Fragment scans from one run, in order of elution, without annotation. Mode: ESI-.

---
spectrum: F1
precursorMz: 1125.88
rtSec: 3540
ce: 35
mass: [1059.20, 1081.44, 1108.04]
abundance: [27, 16, 100]

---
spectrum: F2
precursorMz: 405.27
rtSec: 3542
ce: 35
mass: [217.06, 261.14, 274.78, 278.82, 294.23, 299.08, 311.03, 331.00, 341.36, 353.51, 358.64, 359.30, 360.03, 361.04, 361.96, 370.08, 385.38, 386.68, 387.56, 390.24, 395.90]
abundance: [2, 1, 1, 3, 1, 1, 2, 3, 29, 1, 17, 100, 4, 4, 4, 7, 1, 4, 7, 1, 2]

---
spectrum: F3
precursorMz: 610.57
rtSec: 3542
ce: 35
mass: [285.26, 371.23, 375.23, 392.86, 514.00, 522.11, 525.13, 537.71, 542.55, 545.68, 553.23, 564.26, 573.82, 582.99, 591.38, 592.03, 592.88, 596.95, 600.46, 610.83]
abundance: [51, 53, 9, 41, 46, 18, 12, 9, 37, 8, 22, 61, 71, 27, 18, 23, 100, 23, 23, 72]

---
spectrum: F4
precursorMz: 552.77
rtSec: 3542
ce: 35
mass: [162.35, 202.81, 203.76, 220.18, 221.92, 222.76, 283.93, 286.66, 326.18, 399.09, 454.13, 455.69, 456.32, 457.74, 462.37, 473.05, 499.25, 506.58, 507.94, 509.63, 514.74, 516.14, 517.56, 534.86, 535.96, 537.82, 543.58, 553.14]
abundance: [4, 28, 7, 7, 100, 5, 3, 4, 8, 6, 21, 18, 99, 3, 4, 17, 10, 18, 59, 5, 23, 5, 14, 49, 6, 10, 14, 30]

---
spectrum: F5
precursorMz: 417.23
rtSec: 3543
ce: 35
mass: [160.98, 173.13, 223.11, 229.05, 241.16, 303.19, 305.48, 310.76, 317.29, 322.13, 326.91, 332.03, 335.26, 337.62, 349.08, 353.36, 355.02, 357.05, 371.12, 373.19, 378.60, 379.36, 381.34, 382.35, 387.14, 399.05, 399.88, 417.30]
abundance: [6, 6, 4, 14, 5, 5, 7, 6, 8, 4, 22, 14, 6, 7, 6, 88, 8, 8, 100, 31, 5, 10, 22, 12, 6, 31, 13, 12]

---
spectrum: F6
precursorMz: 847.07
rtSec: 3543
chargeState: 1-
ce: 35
mass: [517.37, 734.77, 750.39, 800.61, 803.37, 810.31, 823.52, 828.69, 831.53, 838.38, 847.18]
abundance: [13, 16, 22, 41, 20, 31, 100, 17, 22, 20, 8]

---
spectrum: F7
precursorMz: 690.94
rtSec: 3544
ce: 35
mass: [533.02, 594.01, 605.60, 616.12, 645.07, 646.75, 653.07, 654.72, 663.91, 668.32, 672.61, 673.26, 682.22]
abundance: [5, 13, 13, 25, 62, 19, 36, 29, 13, 21, 100, 3, 50]

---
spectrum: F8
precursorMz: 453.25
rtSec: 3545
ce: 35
mass: [158.94, 195.09, 200.93, 206.83, 220.86, 222.23, 229.11, 241.14, 280.93, 313.55, 316.93, 323.49, 343.13, 357.25, 358.20, 368.15, 385.32, 385.97, 390.33, 407.38, 409.10, 415.66, 417.21, 424.80, 425.41, 434.78, 435.70, 437.96]
abundance: [3, 2, 9, 2, 4, 1, 3, 2, 2, 2, 1, 6, 3, 3, 3, 2, 4, 4, 14, 100, 12, 11, 20, 4, 5, 16, 22, 1]

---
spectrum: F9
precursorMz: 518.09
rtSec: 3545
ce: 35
mass: [164.65, 196.21, 349.56, 411.20, 421.86, 424.38, 432.87, 446.55, 454.30, 455.30, 470.39, 471.89, 472.61, 474.08, 474.95, 480.06, 481.62, 482.27, 484.26, 492.14, 500.00]
abundance: [2, 6, 4, 6, 5, 8, 3, 21, 15, 6, 5, 15, 2, 21, 3, 3, 16, 100, 8, 2, 20]

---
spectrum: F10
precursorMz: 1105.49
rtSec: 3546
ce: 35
mass: [662.34, 939.98, 1002.72, 1045.93, 1085.90, 1095.90]
abundance: [43, 100, 58, 34, 91, 21]

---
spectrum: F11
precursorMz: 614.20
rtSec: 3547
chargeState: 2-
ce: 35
mass: [469.29, 471.70, 485.95, 498.33, 499.37, 517.98, 522.00, 540.44, 545.79, 551.79, 562.90, 567.98, 568.95, 577.31, 585.96, 591.20, 595.42, 596.33, 597.08, 604.76, 608.40, 614.17]
abundance: [10, 61, 34, 33, 10, 28, 15, 42, 21, 26, 29, 78, 11, 23, 7, 19, 100, 79, 23, 18, 43, 32]

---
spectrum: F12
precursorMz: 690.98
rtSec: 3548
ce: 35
mass: [387.43, 611.79, 626.79, 635.87, 644.91, 646.29, 647.21, 655.03, 672.90, 687.65]
abundance: [10, 31, 17, 56, 84, 34, 82, 14, 100, 84]

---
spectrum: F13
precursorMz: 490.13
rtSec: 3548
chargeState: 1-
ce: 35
mass: [324.99, 407.03, 408.88, 418.15, 422.06, 423.99, 439.32, 445.48, 446.43, 448.19, 453.59, 454.34, 455.33, 456.24, 457.02, 472.11, 473.38]
abundance: [1, 5, 1, 3, 2, 2, 1, 32, 11, 4, 6, 31, 34, 100, 1, 2, 2]

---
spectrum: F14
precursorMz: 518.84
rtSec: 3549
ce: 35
mass: [260.78, 318.33, 382.15, 386.90, 391.26, 422.44, 423.10, 423.75, 427.39, 430.56, 434.95, 445.99, 450.27, 451.25, 455.16, 456.28, 462.37, 464.23, 472.04, 473.07, 473.87, 475.12, 475.98, 482.23, 483.28, 499.35, 501.16, 511.17]
abundance: [5, 4, 5, 3, 3, 8, 9, 7, 3, 17, 4, 24, 7, 3, 12, 19, 3, 12, 4, 44, 11, 6, 7, 100, 12, 4, 14, 29]

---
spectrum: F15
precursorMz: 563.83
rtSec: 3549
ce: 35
mass: [262.96, 312.21, 318.64, 435.49, 467.41, 468.37, 472.11, 491.52, 494.96, 502.57, 505.93, 517.53, 518.15, 519.33, 520.92, 528.00, 536.65, 537.91, 545.85, 547.37, 549.91, 563.60]
abundance: [10, 43, 27, 39, 77, 20, 17, 9, 14, 49, 48, 49, 51, 24, 43, 85, 74, 36, 29, 100, 81, 18]

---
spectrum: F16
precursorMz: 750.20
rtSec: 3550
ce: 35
mass: [592.08, 660.86, 684.84, 692.74, 703.78, 729.96, 732.27, 733.42, 741.93, 750.01]
abundance: [37, 29, 47, 11, 100, 77, 22, 44, 52, 41]

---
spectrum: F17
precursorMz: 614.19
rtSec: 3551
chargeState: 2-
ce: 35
mass: [315.49, 369.12, 403.97, 428.73, 448.37, 513.71, 518.40, 540.53, 542.62, 543.98, 548.23, 551.15, 556.70, 567.97, 570.94, 578.34, 595.76, 597.40, 598.17, 602.36, 603.56, 650.42]
abundance: [39, 38, 14, 65, 23, 27, 46, 54, 16, 60, 21, 85, 38, 21, 49, 23, 77, 63, 100, 87, 91, 11]

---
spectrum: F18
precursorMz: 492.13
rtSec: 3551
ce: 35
mass: [202.84, 262.25, 301.04, 320.29, 324.40, 342.95, 354.52, 374.06, 395.42, 396.55, 407.06, 407.96, 415.96, 424.03, 429.09, 430.28, 445.35, 446.36, 448.09, 449.18, 454.24, 455.22, 456.28, 465.07, 468.85, 473.88, 476.84, 482.79]
abundance: [1, 2, 2, 1, 1, 1, 2, 2, 2, 1, 8, 5, 1, 1, 2, 2, 70, 20, 3, 2, 74, 47, 100, 2, 2, 12, 2, 7]

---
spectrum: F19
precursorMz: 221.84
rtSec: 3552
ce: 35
mass: [96.91, 109.09, 111.20, 123.10, 135.26, 164.66, 175.19, 177.62, 179.29, 192.99, 203.91, 205.15, 206.19, 222.02]
abundance: [3, 2, 2, 4, 2, 5, 2, 7, 1, 7, 100, 4, 4, 11]

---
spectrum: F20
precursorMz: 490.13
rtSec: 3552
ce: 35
mass: [158.09, 364.34, 374.13, 405.25, 421.97, 429.01, 432.56, 443.58, 444.26, 446.20, 452.27, 454.31, 455.22, 469.56, 471.38, 472.22]
abundance: [1, 1, 1, 4, 2, 1, 1, 7, 1, 1, 4, 100, 3, 2, 6, 4]

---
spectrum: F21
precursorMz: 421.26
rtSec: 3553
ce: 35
mass: [188.99, 213.42, 271.22, 281.19, 302.95, 317.28, 323.40, 325.30, 338.07, 339.41, 343.36, 353.07, 355.29, 357.34, 367.34, 375.15, 376.06, 377.18, 378.20, 379.90, 384.04, 385.26, 386.04, 388.59, 392.01, 393.22, 403.19, 404.29]
abundance: [3, 4, 5, 9, 5, 3, 7, 28, 8, 29, 7, 8, 3, 39, 3, 100, 5, 6, 4, 8, 10, 10, 15, 4, 4, 5, 27, 4]

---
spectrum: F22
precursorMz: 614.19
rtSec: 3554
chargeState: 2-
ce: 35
mass: [311.45, 333.31, 376.03, 427.39, 456.25, 498.91, 499.86, 518.03, 519.16, 525.86, 567.95, 571.30, 591.59, 596.31, 599.06, 604.78, 1186.91]
abundance: [35, 20, 13, 15, 37, 5, 25, 13, 12, 14, 100, 54, 14, 22, 14, 38, 12]

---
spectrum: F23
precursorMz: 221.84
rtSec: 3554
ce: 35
mass: [108.91, 178.15, 179.28, 186.00, 193.08, 201.16, 202.37, 203.90, 205.12, 206.04, 221.85]
abundance: [6, 5, 10, 1, 3, 2, 1, 100, 27, 5, 8]

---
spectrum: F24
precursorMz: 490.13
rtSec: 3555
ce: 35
mass: [343.31, 402.53, 416.42, 417.27, 443.78, 445.05, 446.11, 452.42, 453.20, 454.26, 454.90, 470.59, 471.85]
abundance: [1, 2, 2, 3, 4, 1, 1, 1, 2, 100, 1, 2, 3]

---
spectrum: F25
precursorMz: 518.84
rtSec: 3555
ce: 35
mass: [283.34, 341.25, 357.12, 391.09, 422.26, 423.47, 426.12, 430.15, 435.35, 449.14, 451.02, 455.14, 455.98, 463.47, 473.16, 474.96, 480.21, 482.34, 483.09, 490.37, 493.03, 495.96, 499.19, 501.14, 509.33, 510.17, 514.32, 518.91]
abundance: [17, 14, 3, 14, 7, 15, 18, 13, 11, 13, 5, 13, 40, 4, 75, 49, 35, 90, 2, 11, 5, 15, 4, 100, 20, 13, 7, 6]

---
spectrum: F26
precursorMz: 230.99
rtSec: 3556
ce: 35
mass: [116.91, 151.15, 168.23, 169.25, 181.04, 184.92, 187.02, 195.20, 203.07, 211.04, 212.95, 213.60, 215.08]
abundance: [5, 52, 9, 16, 16, 93, 19, 24, 4, 7, 100, 3, 8]

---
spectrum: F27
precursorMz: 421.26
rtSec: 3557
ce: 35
mass: [131.14, 151.26, 189.02, 199.10, 267.17, 269.03, 293.17, 325.50, 335.39, 339.56, 341.57, 357.15, 358.00, 375.19, 377.19, 384.19, 385.30, 385.95, 392.92, 394.50, 402.56, 403.72, 404.69, 421.04]
abundance: [4, 12, 5, 4, 2, 4, 7, 21, 6, 6, 4, 100, 13, 95, 20, 30, 44, 33, 8, 5, 11, 5, 2, 12]

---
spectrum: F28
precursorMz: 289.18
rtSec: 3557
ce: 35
mass: [174.82, 245.08, 253.06, 271.23, 273.11]
abundance: [2, 3, 1, 100, 3]

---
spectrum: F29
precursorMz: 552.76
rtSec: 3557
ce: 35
mass: [200.97, 204.05, 205.10, 221.87, 223.10, 358.37, 433.46, 438.98, 454.46, 455.32, 456.27, 457.29, 463.32, 484.48, 504.36, 505.88, 506.67, 509.17, 514.35, 516.03, 521.27, 532.34, 534.30, 534.93, 552.93]
abundance: [17, 18, 2, 48, 2, 11, 3, 7, 2, 2, 100, 24, 2, 3, 14, 4, 14, 4, 12, 12, 8, 3, 14, 16, 2]

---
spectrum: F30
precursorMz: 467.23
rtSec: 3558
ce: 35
mass: [169.03, 185.16, 217.16, 219.14, 337.13, 338.93, 353.20, 379.28, 381.08, 383.44, 387.21, 398.92, 403.05, 410.27, 420.60, 421.47, 423.06, 429.07, 430.80, 431.49, 443.80, 447.86, 448.94, 449.70, 450.59, 457.50, 458.55, 467.58]
abundance: [3, 5, 7, 3, 11, 3, 8, 14, 5, 3, 13, 13, 18, 16, 100, 42, 25, 12, 10, 14, 13, 8, 30, 33, 8, 8, 23, 6]

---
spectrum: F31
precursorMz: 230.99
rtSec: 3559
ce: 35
mass: [125.11, 169.30, 171.34, 184.96, 186.97, 188.80, 194.89, 203.06, 204.66, 213.15]
abundance: [4, 7, 9, 56, 20, 2, 10, 4, 8, 100]

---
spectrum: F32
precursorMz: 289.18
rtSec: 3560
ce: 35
mass: [175.07, 215.12, 227.07, 244.91, 261.92, 271.21, 273.26]
abundance: [1, 1, 2, 1, 2, 100, 4]

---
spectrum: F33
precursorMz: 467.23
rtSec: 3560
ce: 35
mass: [166.94, 253.91, 297.29, 311.36, 321.21, 351.54, 364.19, 370.97, 372.32, 378.65, 382.27, 385.02, 393.30, 399.06, 408.83, 420.20, 421.10, 422.01, 423.19, 429.13, 431.13, 439.01, 446.58, 449.16, 451.40, 458.17, 464.84, 467.24]
abundance: [28, 11, 9, 29, 26, 9, 10, 10, 21, 20, 23, 8, 32, 9, 10, 39, 100, 11, 27, 13, 36, 46, 15, 46, 15, 61, 28, 20]

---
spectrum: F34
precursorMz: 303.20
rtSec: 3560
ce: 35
mass: [241.30, 256.94, 258.91, 267.25, 285.19, 287.28]
abundance: [1, 3, 2, 18, 100, 2]

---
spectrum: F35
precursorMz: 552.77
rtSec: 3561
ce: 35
mass: [166.90, 203.79, 219.93, 221.96, 222.97, 361.21, 365.23, 393.16, 402.76, 405.49, 411.34, 451.98, 454.43, 456.19, 457.20, 462.57, 484.90, 498.98, 506.22, 507.12, 508.40, 514.54, 517.08, 529.70, 534.51, 535.19, 552.89]
abundance: [14, 29, 36, 56, 10, 9, 9, 26, 2, 16, 12, 20, 5, 100, 22, 5, 16, 13, 13, 13, 3, 15, 3, 16, 29, 16, 29]

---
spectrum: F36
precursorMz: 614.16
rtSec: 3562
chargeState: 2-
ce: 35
mass: [283.09, 315.38, 318.37, 359.23, 481.35, 529.08, 549.93, 551.22, 567.55, 570.00, 570.79, 577.86, 578.55, 594.04, 596.29, 605.01]
abundance: [22, 24, 15, 64, 14, 17, 7, 10, 23, 21, 18, 100, 27, 7, 95, 49]

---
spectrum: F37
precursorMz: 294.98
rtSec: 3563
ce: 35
mass: [231.06, 249.07, 250.87, 258.95, 267.31, 276.86, 279.25]
abundance: [100, 2, 3, 1, 2, 3, 5]

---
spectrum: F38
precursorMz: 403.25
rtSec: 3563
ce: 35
mass: [173.09, 247.27, 249.14, 255.20, 289.04, 293.21, 307.04, 308.22, 312.94, 314.99, 317.38, 334.84, 339.30, 340.54, 341.49, 342.83, 357.22, 359.08, 360.21, 366.42, 367.28, 368.41, 369.40, 375.08, 380.43, 383.26, 385.19, 402.89]
abundance: [6, 2, 2, 3, 3, 3, 9, 2, 9, 3, 3, 5, 83, 3, 1, 1, 100, 13, 3, 5, 10, 3, 4, 10, 9, 12, 70, 3]

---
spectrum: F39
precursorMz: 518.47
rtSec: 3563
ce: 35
mass: [175.09, 392.10, 422.33, 423.27, 426.29, 444.86, 445.97, 450.00, 455.15, 456.18, 472.36, 473.12, 474.03, 480.52, 482.24, 483.08, 484.45, 491.15, 499.18, 500.22, 500.97, 502.44, 509.95, 518.56]
abundance: [3, 6, 19, 6, 4, 8, 15, 12, 33, 3, 31, 6, 13, 3, 100, 7, 1, 4, 8, 21, 13, 2, 8, 3]

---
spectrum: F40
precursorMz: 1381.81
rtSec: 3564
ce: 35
mass: [1351.47, 1381.42]
abundance: [37, 100]

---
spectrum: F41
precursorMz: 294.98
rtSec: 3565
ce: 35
mass: [150.19, 180.86, 231.06, 235.02, 248.97, 251.03, 259.97, 267.20, 275.06, 277.24, 279.05]
abundance: [1, 2, 100, 1, 4, 7, 1, 1, 1, 8, 4]

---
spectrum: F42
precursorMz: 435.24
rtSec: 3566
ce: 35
mass: [151.15, 229.08, 289.27, 304.99, 309.36, 313.06, 317.92, 319.25, 321.57, 335.18, 339.26, 343.57, 353.40, 357.35, 371.27, 372.41, 374.64, 388.98, 389.84, 391.18, 391.87, 400.20, 403.06, 415.28, 416.68, 417.75, 426.04, 426.84]
abundance: [7, 4, 36, 18, 5, 10, 5, 5, 6, 12, 30, 5, 8, 9, 25, 10, 12, 100, 21, 27, 8, 59, 24, 14, 46, 20, 12, 10]

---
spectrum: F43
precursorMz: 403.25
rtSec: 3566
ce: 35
mass: [134.90, 157.08, 201.19, 231.11, 233.19, 245.35, 247.58, 275.15, 289.28, 293.02, 298.93, 307.06, 310.65, 339.21, 341.19, 357.10, 357.92, 360.08, 365.17, 366.42, 367.28, 371.24, 375.12, 379.67, 385.20, 386.03, 387.53, 397.44]
abundance: [10, 6, 2, 6, 5, 2, 6, 4, 12, 2, 8, 29, 2, 100, 2, 76, 8, 8, 4, 3, 16, 3, 2, 6, 45, 3, 2, 8]

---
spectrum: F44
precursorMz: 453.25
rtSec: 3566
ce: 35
mass: [163.35, 169.96, 180.89, 189.11, 197.01, 219.82, 295.34, 311.01, 341.49, 357.35, 360.80, 375.16, 384.94, 395.52, 397.91, 406.80, 407.45, 408.11, 408.81, 415.15, 417.36, 424.69, 426.19, 430.85, 435.17, 438.12, 443.66, 444.64]
abundance: [4, 4, 4, 5, 3, 5, 4, 6, 4, 7, 7, 9, 2, 4, 5, 11, 100, 2, 8, 4, 8, 4, 5, 3, 29, 4, 5, 23]

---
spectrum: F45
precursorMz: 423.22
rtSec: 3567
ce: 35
mass: [144.88, 207.80, 238.70, 249.03, 263.28, 275.23, 285.20, 293.13, 305.03, 323.41, 327.10, 339.03, 343.08, 344.28, 345.42, 352.54, 357.09, 359.30, 363.55, 377.32, 379.22, 385.94, 387.16, 387.94, 396.02, 400.35, 404.98]
abundance: [5, 3, 5, 9, 5, 8, 4, 3, 8, 12, 13, 3, 19, 12, 19, 2, 6, 46, 63, 36, 76, 13, 23, 23, 4, 4, 100]

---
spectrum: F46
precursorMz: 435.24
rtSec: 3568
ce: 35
mass: [127.06, 163.05, 181.85, 227.30, 239.13, 257.25, 288.91, 299.23, 325.23, 334.97, 339.36, 345.11, 353.22, 355.40, 368.11, 371.81, 378.26, 384.95, 389.16, 390.12, 390.97, 391.94, 397.89, 399.05, 400.36, 417.20, 417.96, 428.25]
abundance: [12, 11, 22, 16, 7, 11, 6, 4, 16, 45, 28, 13, 17, 13, 15, 21, 36, 25, 94, 9, 66, 44, 15, 47, 31, 65, 100, 12]

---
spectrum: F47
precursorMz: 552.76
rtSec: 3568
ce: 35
mass: [162.74, 201.89, 203.99, 219.88, 221.86, 289.06, 317.68, 400.32, 417.37, 423.16, 436.45, 456.23, 457.13, 478.84, 479.48, 484.14, 484.93, 493.21, 507.12, 509.15, 516.06, 517.53, 525.11, 534.58, 535.34, 537.30, 544.88, 552.84]
abundance: [6, 3, 4, 7, 66, 10, 5, 16, 14, 9, 18, 100, 2, 6, 7, 9, 16, 17, 72, 25, 79, 13, 4, 28, 12, 6, 19, 32]

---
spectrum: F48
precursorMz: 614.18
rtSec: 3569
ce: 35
mass: [382.00, 406.85, 465.21, 468.14, 527.47, 528.38, 539.95, 550.09, 555.79, 556.65, 568.09, 569.86, 571.29, 577.61, 594.79, 596.11, 596.76, 597.37, 601.91, 604.96, 614.57]
abundance: [16, 18, 10, 29, 13, 16, 16, 13, 6, 18, 30, 9, 17, 38, 21, 100, 5, 15, 20, 7, 5]

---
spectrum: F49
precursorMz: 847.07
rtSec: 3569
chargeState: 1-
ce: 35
mass: [501.46, 699.04, 750.89, 762.09, 784.30, 800.17, 811.22, 814.56]
abundance: [19, 35, 100, 37, 32, 97, 25, 45]

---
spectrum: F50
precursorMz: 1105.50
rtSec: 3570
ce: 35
mass: [1031.87, 1058.71, 1086.17, 1105.22]
abundance: [18, 12, 100, 61]

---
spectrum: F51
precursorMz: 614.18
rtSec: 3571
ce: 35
mass: [352.58, 385.25, 486.10, 510.68, 518.05, 532.14, 551.30, 568.31, 570.47, 579.79, 581.71, 592.85, 595.55, 597.01, 604.96]
abundance: [10, 4, 4, 35, 10, 16, 51, 40, 56, 13, 41, 13, 100, 8, 5]

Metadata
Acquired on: LTQ-FT (Thermo Fisher Scientific)
This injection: blank or medium control
Data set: LC-MS analysis of parsley
